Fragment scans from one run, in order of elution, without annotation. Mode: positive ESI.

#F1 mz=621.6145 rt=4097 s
strong (>30%): 141.121 169.123 183.140 211.170 225.199 239.196 297.267 309.281 347.393 365.329 602.713 603.655
medium (5-30%): 127.035 155.047 197.176 435.525 565.389 604.688

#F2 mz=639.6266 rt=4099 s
strong (>30%): 173.027 201.034 621.595
medium (5-30%): 144.957 157.974 202.030 219.070 433.258 579.673 581.510 582.385 583.346 603.648 604.681 622.618 630.921
weak (<5%): 243.053 261.235

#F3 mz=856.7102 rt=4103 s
strong (>30%): 184.013
weak (<5%): 592.614 796.765 838.920

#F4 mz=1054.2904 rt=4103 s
strong (>30%): 149.045 221.084 225.042 281.051 299.061 341.017 355.069 356.070 359.028 415.036
medium (5-30%): 147.065 207.032 222.085 239.095 266.999 282.051 285.009 342.017

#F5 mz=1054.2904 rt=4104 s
strong (>30%): 149.045 221.084 225.043 281.050 299.061 341.017 355.069 359.028 415.036
medium (5-30%): 147.065 207.032 239.094 266.999 285.009 326.965 344.975 400.983 429.087

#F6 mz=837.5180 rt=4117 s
strong (>30%): 445.493 463.441
medium (5-30%): 339.965 778.698 820.531
weak (<5%): 818.742 819.855

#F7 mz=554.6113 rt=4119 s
strong (>30%): 296.332 297.334 535.601 554.614
medium (5-30%): 298.338 300.326 301.329 536.604
weak (<5%): 268.300 269.303 282.316 283.319 324.362 325.366

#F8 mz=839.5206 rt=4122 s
strong (>30%): 445.544 446.541 779.823 780.729 792.631 821.913 822.644
medium (5-30%): 319.335 340.123 341.032 342.054 462.667 563.737 564.758 654.739 762.725 796.947 820.946

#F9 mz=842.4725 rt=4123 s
strong (>30%): 495.499 521.531 597.546 825.777
medium (5-30%): 183.995 287.285 313.248 392.317 420.495 451.477 476.526 543.515 569.540 571.630 625.615 782.704 823.854 824.855

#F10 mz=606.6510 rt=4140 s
strong (>30%): 284.297 340.403
medium (5-30%): 228.252 300.335 312.369 356.435 551.429 588.655 589.669
weak (<5%): 256.298 265.223 270.301 285.342 326.260 338.361 341.395 546.541 548.574

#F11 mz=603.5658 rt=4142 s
strong (>30%): 265.208 585.577
medium (5-30%): 149.084 151.149 165.192 247.233 321.287 333.308 339.336 351.424 505.770 515.526 529.564 543.372 545.426 547.702 567.701 586.577

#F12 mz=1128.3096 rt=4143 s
strong (>30%): 149.045 221.084 225.043 281.051 285.009 299.061 341.017 342.017 355.069 356.070 359.028
medium (5-30%): 147.065 207.032 222.085 239.095 266.998 282.051 546.369

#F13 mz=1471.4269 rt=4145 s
strong (>30%): 1422.662 1423.370
medium (5-30%): 853.563 871.480 879.588 897.505 1201.326 1421.849
weak (<5%): 872.632 877.517 898.678 899.536 1053.188 1127.425 1200.444 1215.734 1454.200

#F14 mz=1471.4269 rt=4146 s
strong (>30%): 1422.236
medium (5-30%): 871.649 877.626 897.618 1200.375 1453.315
weak (<5%): 575.635 601.741 853.544 878.522 879.580 1216.749 1371.089 1411.224 1420.624

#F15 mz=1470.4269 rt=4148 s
strong (>30%): 1421.411
medium (5-30%): 877.537 1420.119 1452.284
weak (<5%): 607.462 716.295 849.614 865.680 879.687 903.752 1187.783 1196.755 1199.271 1213.833 1241.696 1410.393

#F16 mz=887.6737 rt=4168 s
strong (>30%): 887.666
medium (5-30%): 184.073 257.078 272.101 605.510 631.521
weak (<5%): 206.055 218.055 219.063 258.081 273.105 325.140 340.163 341.168 377.207 409.229 633.542 659.557

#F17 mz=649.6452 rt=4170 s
strong (>30%): 211.139 239.090 267.156 297.236 337.360 375.423 393.425 593.512 607.719 631.708
medium (5-30%): 155.062 169.091 183.111 197.185 253.235 323.330 589.517 632.813

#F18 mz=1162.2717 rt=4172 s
strong (>30%): 580.639 581.642 582.645
medium (5-30%): 583.648
weak (<5%): 296.331 563.632

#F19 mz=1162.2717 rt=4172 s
strong (>30%): 581.073 581.819 582.581
weak (<5%): 583.607

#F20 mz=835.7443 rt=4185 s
strong (>30%): 184.073 652.600 723.584 779.645
medium (5-30%): 95.085 146.981 185.076 186.077 207.997 642.558 748.494 776.594
weak (<5%): 109.100 506.322 541.384 578.627 650.500 710.607

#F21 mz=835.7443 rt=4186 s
strong (>30%): 776.703 779.732
medium (5-30%): 523.542 536.577 551.588 562.564 563.702 564.526 565.454 579.586 642.637 711.763 723.721 748.663 775.594 777.674 817.756 818.774

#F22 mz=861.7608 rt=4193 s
strong (>30%): 184.073
medium (5-30%): 185.077 186.078
weak (<5%): 109.101 124.999 207.999

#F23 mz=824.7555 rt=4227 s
strong (>30%): 524.632 525.611 550.648 551.609 578.654 579.637
medium (5-30%): 523.637 549.685 552.615 553.618 577.679 807.858
weak (<5%): 522.655

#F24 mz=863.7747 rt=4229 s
strong (>30%): 313.250 533.479 551.570 553.604 564.612 578.624 589.632 590.570 807.880 845.038 845.880 846.818
medium (5-30%): 563.612 565.635 577.635 591.586 592.673 607.586

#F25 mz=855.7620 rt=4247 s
strong (>30%): 510.604 572.580 573.612 597.621 598.625 599.623 838.869
medium (5-30%): 570.686 571.604 574.618 575.688 600.659 601.630 610.665 626.736 627.762 796.824 838.010

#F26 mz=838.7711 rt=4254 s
strong (>30%): 538.591 539.558 564.623 565.573 578.615 579.584
medium (5-30%): 524.580 537.588 550.601 551.573 552.585 553.556 563.667 567.585 577.610 592.630 593.604 821.826

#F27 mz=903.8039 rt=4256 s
strong (>30%): 603.639 604.656 886.924
medium (5-30%): 577.658 578.650 579.635 580.652 601.625 602.683 605.664 606.667 628.685 629.685 630.665 647.573 868.927 886.007
weak (<5%): 631.695

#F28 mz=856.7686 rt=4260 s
strong (>30%): 184.073
medium (5-30%): 185.077 856.776
weak (<5%): 125.000

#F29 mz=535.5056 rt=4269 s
strong (>30%): 281.307 295.325 307.299 481.562 517.452
medium (5-30%): 122.983 155.135 225.244 237.255 263.311 279.269 282.337 289.326 299.313 461.474 475.476 477.363 518.413

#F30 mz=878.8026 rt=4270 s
strong (>30%): 577.732 578.671 579.531 604.621 605.564
medium (5-30%): 603.644 860.877 861.818
weak (<5%): 550.612

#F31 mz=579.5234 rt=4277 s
strong (>30%): 239.252 240.239 265.288 266.272
medium (5-30%): 123.091 135.085 137.088 149.108 151.117 165.178 247.265 248.255 267.246 313.315 314.317 321.296 322.316 504.587

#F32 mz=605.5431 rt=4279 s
strong (>30%): 265.284 266.256
medium (5-30%): 135.076 149.079 151.103 163.116 165.118 247.270 248.256 267.275 293.307 321.321 322.315 323.314 339.362 340.330 530.613 531.589

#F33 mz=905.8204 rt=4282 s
strong (>30%): 604.654 605.637 606.597
medium (5-30%): 603.633 888.873
weak (<5%): 577.634 578.629 621.583 631.617 632.609 633.678 888.067

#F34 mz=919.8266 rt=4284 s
strong (>30%): 577.559 863.751 901.954
medium (5-30%): 587.456 590.600 591.629 603.583 635.683 636.682 637.554 649.506 663.603 807.753 859.876 861.275 901.135 902.931
weak (<5%): 648.880

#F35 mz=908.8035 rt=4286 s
strong (>30%): 563.629 625.629 891.841
medium (5-30%): 603.657 609.623 626.611 627.632 649.622 651.612
weak (<5%): 293.226 311.250 597.558 599.603 604.648 623.617 624.716 635.660

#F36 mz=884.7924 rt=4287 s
strong (>30%): 184.073
medium (5-30%): 578.521 579.526 580.527 600.500 601.506 605.539
weak (<5%): 125.000 577.517 599.498 602.510 604.534 606.543 626.518 627.521 628.524

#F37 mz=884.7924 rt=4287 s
strong (>30%): 538.639 539.647 599.622 600.629 601.622 602.623 626.658 627.653 628.732 867.893
medium (5-30%): 184.041 537.641 578.692 579.668 598.596 625.650 629.666 866.976

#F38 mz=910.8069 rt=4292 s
strong (>30%): 563.671 564.656 565.643 627.636 653.657 893.929
medium (5-30%): 312.302 610.645 611.627 624.635 625.626 626.728 628.643 629.703 650.681 651.645 652.699 893.108

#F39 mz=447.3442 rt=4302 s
strong (>30%): 141.049 289.047 307.184
medium (5-30%): 85.066 99.064 148.936
weak (<5%): 429.413

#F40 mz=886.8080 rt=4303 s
strong (>30%): 538.561 869.858
medium (5-30%): 537.590 539.587 601.687 602.553 604.683 612.611 613.628 627.624 629.637 630.619 867.942 868.973
weak (<5%): 564.630 603.683 611.632 626.627

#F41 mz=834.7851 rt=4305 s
strong (>30%): 184.073
medium (5-30%): 185.077
weak (<5%): 137.155 182.967 186.077 225.959 237.159 315.174 427.071 482.378 488.014 553.504 555.458 769.538

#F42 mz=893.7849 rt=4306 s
strong (>30%): 563.634 611.636
medium (5-30%): 313.275 579.648 591.641 592.661 593.662 594.662 605.636 606.645 619.639 637.646 651.631 653.648 875.927 876.910
weak (<5%): 578.662 607.664

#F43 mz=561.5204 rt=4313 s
strong (>30%): 289.291 307.307 543.604
medium (5-30%): 121.071 123.047 135.037 137.045 149.086 163.068 177.102 193.112 205.144 219.193 237.266 263.222 281.279 295.252 305.326

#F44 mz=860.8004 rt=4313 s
strong (>30%): 184.073
medium (5-30%): 185.077 186.078 267.268
weak (<5%): 124.999 323.330

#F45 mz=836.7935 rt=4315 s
strong (>30%): 537.519 551.551 563.553 565.646 577.530 819.875
medium (5-30%): 523.569 535.606 536.538 538.557 539.576 549.525 562.587 564.683 591.670 818.843
weak (<5%): 561.664 579.612

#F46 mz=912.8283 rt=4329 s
strong (>30%): 563.601 566.627 567.616 895.885
medium (5-30%): 565.622 613.612 625.561 626.598 627.592 628.619 629.627 639.648 653.651 654.641 655.643 895.152
weak (<5%): 601.591 630.690

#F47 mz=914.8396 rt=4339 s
strong (>30%): 897.968
medium (5-30%): 564.684 565.690 566.683 567.691 612.658 613.684 631.673 640.693 641.701 897.163
weak (<5%): 587.681 615.692 629.660 630.690 655.671 659.674 896.055

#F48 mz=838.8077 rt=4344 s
strong (>30%): 564.620 565.608 821.929
medium (5-30%): 537.599 538.589 539.600 551.630 563.632 578.628 579.689 593.773 820.772
weak (<5%): 552.678 553.742 577.617 583.614 592.661 819.708

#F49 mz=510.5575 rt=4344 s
strong (>30%): 356.388 357.392
medium (5-30%): 452.975
weak (<5%): 275.972 339.382 350.869 368.883

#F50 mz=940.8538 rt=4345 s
strong (>30%): 592.658 593.658 923.931
medium (5-30%): 591.670 640.651 641.643 655.639 656.658 923.189
weak (<5%): 315.277 607.611 608.662 612.676 639.684 652.692 653.695 880.956 921.999

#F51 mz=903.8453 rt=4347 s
strong (>30%): 603.615 604.600
medium (5-30%): 602.657 885.946 886.887
weak (<5%): 577.596 578.560 601.682 605.694 606.663 619.681 629.667 630.618 632.712 709.051 868.940 885.153

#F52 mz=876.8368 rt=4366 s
strong (>30%): 577.591 603.646
medium (5-30%): 575.614 605.656 859.920
weak (<5%): 549.663 563.620 579.653 591.651 859.226

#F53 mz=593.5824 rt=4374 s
strong (>30%): 309.330 575.567 576.588
medium (5-30%): 141.188 155.095 169.148 183.211 197.196 267.227 281.317 308.238 310.336 337.342 519.526 531.514 533.353 535.424 584.869

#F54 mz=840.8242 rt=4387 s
strong (>30%): 567.608 822.932 823.863
medium (5-30%): 530.461 537.627 538.620 539.503 563.610 565.748 566.793 580.822 594.618 655.749 766.874 780.940 781.830 782.965 824.856

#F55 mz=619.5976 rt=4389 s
strong (>30%): 345.411 363.433 601.640
medium (5-30%): 281.351 336.402 391.465

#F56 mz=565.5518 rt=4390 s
strong (>30%): 309.307 328.382
medium (5-30%): 113.074 127.095 141.130 155.190 169.158 183.143 197.163 211.192 225.232 239.282 253.297 281.207 291.315 297.305 310.321 412.476

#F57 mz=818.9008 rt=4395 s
strong (>30%): 818.905
medium (5-30%): 562.628
weak (<5%): 506.566 507.569 534.597 535.601 548.612 563.632 566.623 590.659 591.663 800.895 801.900 802.899

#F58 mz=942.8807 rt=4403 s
strong (>30%): 95.086 97.101 100.917 109.101 184.073 201.918 293.365 310.225 373.683 437.273 566.035 575.159 607.625 640.073 642.430 652.614 659.628 924.968

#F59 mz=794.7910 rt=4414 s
strong (>30%): 325.300 353.361 381.389 409.443 423.436 451.465 479.532 507.554
medium (5-30%): 297.259 311.283 339.319 367.386 395.412 437.452 465.507 493.533 521.553 535.574

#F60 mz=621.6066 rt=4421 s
strong (>30%): 337.330 346.315 363.358 364.370 365.395 392.427 603.602
medium (5-30%): 169.084 197.111 211.175 281.284 297.321 319.389 338.356 345.370 347.377 374.404 391.431

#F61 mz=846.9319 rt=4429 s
strong (>30%): 846.935
medium (5-30%): 590.659
weak (<5%): 534.597 535.601 562.629 591.663 594.654 828.928 829.929

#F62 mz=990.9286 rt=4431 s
strong (>30%): 604.640 605.601 689.781 690.735 691.697
medium (5-30%): 576.582 577.602 578.588 579.609 603.600 606.617 607.628 688.730 716.736 717.752 719.743 973.958
weak (<5%): 693.724

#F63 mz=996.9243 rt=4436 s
strong (>30%): 254.137 322.790 344.819 629.228 639.264 641.732 745.509 777.823 877.808 911.850 994.440
medium (5-30%): 342.104 555.374

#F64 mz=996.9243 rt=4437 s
strong (>30%): 647.791 651.781 911.994 979.060 980.028
medium (5-30%): 627.666 628.782 649.791 650.798 713.812 723.774 745.697 922.896 937.074 939.004
weak (<5%): 711.917 714.823 737.784

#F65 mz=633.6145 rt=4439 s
strong (>30%): 359.340 615.557
medium (5-30%): 239.258 247.199 265.209 293.299 321.316 323.355 351.324 363.443 365.344 373.434 391.428 559.504 573.497 575.488 597.586 616.601

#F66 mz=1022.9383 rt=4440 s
strong (>30%): 675.721 1006.115
medium (5-30%): 639.749 677.743 721.787 937.988 1004.988
weak (<5%): 611.589 653.775 673.827 676.787 723.670 735.722 737.839 749.871 965.101 987.342 988.204

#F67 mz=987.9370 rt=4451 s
strong (>30%): 603.735 604.591 687.777 688.793 927.996 969.884 970.946
medium (5-30%): 605.338 633.315 686.648 714.766 716.895 884.416 899.662 946.086 952.230 956.345 979.275

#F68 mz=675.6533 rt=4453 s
strong (>30%): 373.423 374.448 391.441 392.427 393.430 657.718
medium (5-30%): 151.037 191.220 247.265 265.232 307.316 323.299 375.453 419.498 615.517 617.604 657.011 658.687

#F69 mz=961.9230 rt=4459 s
strong (>30%): 661.779 662.782 687.800 688.775 945.013
medium (5-30%): 577.724 578.663 592.645 605.766 606.733 634.770 647.715 648.732 660.767 673.864 674.760 927.150 944.087

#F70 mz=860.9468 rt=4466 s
strong (>30%): 184.073
medium (5-30%): 185.077 186.077 860.957
weak (<5%): 125.000

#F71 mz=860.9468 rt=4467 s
strong (>30%): 843.152 843.988
medium (5-30%): 184.114 842.112
weak (<5%): 183.142 185.017 356.431 563.622 575.671 589.611 603.714 604.498 802.991 830.904

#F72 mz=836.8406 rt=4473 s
strong (>30%): 184.073
medium (5-30%): 95.085 447.363 569.218
weak (<5%): 90.958 109.101 185.132 185.140 296.799 297.970 396.695 461.061 541.959 641.073 833.271

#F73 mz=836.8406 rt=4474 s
strong (>30%): 339.318 423.472 451.470 479.446 507.596 535.554 537.536 549.536 551.527 563.511 565.561 577.529 777.674 778.713 818.602 819.607
medium (5-30%): 367.315 521.570

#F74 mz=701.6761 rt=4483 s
strong (>30%): 373.421 391.440 401.468 419.478 683.740
medium (5-30%): 205.108 219.210 233.296 261.246 289.337 293.356 323.328 351.386 363.444 538.665 641.614 643.701 684.697

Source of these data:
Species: Homo sapiens
Instrument: LTQ Orbitrap Velos
This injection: time: 12 hours; treatment: mock infection; material: Calu-3 2B4 cells; method: lipidomics, positive mode
Study: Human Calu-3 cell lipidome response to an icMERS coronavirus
